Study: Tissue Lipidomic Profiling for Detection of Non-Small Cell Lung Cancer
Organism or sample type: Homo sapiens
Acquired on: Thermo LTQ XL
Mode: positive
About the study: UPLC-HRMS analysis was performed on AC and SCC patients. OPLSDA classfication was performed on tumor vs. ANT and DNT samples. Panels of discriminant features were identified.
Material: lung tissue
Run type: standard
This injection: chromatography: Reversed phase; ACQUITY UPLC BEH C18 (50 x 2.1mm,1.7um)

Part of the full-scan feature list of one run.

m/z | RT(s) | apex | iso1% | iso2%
530.3476 | 59 | 3.0e7 | 33 | 8
346.3314 | 59 | 5.0e6 | 19 | -
463.1304 | 59 | 4.3e6 | - | -
371.1010 | 59 | 2.7e6 | 28 | -
516.3320 | 59 | 2.3e6 | - | -
336.3259 | 59 | 2.3e6 | - | -
314.3052 | 59 | 2.3e6 | 26 | -
543.3427 | 59 | 2.1e6 | 34 | -
544.3632 | 59 | 2.0e6 | - | -
392.3130 | 59 | 1.5e6 | - | -
651.6030 | 59 | 1.5e6 | - | -
508.1887 | 59 | 1.4e6 | 32 | -
480.1571 | 59 | 1.4e6 | - | -
570.3789 | 59 | 1.4e6 | 30 | -
653.6186 | 59 | 1.2e6 | - | -
242.2841 | 59 | 8.2e5 | - | -
556.4420 | 59 | 7.8e5 | - | -
296.2948 | 59 | 7.5e5 | - | -
467.4569 | 59 | 6.2e5 | - | -
209.1022 | 59 | 5.7e5 | - | -
139.1230 | 59 | 5.2e5 | - | -
654.3318 | 60 | 1.2e7 | 39 | 8
637.3052 | 60 | 6.6e6 | 35 | 9
682.3630 | 60 | 5.0e6 | 41 | 10
352.3209 | 60 | 5.0e6 | 19 | -
376.3186 | 60 | 2.1e6 | - | -
468.3896 | 60 | 1.1e6 | 23 | -
415.3894 | 60 | 9.2e5 | 36 | -
344.3159 | 60 | 7.8e5 | - | -
659.2872 | 60 | 7.8e5 | 45 | -
397.3789 | 60 | 6.2e5 | - | -
697.3615 | 60 | 5.7e5 | - | -
399.3943 | 60 | 5.2e5 | - | -
312.3258 | 60 | 5.0e5 | - | -
668.3467 | 60 | 5.0e5 | - | -
374.3029 | 62 | 2.5e6 | 27 | -
424.3633 | 62 | 8.2e5 | - | -
372.3473 | 62 | 6.3e5 | - | -
695.3582 | 62 | 5.0e5 | - | -
429.4052 | 64 | 5.0e6 | 27 | 4
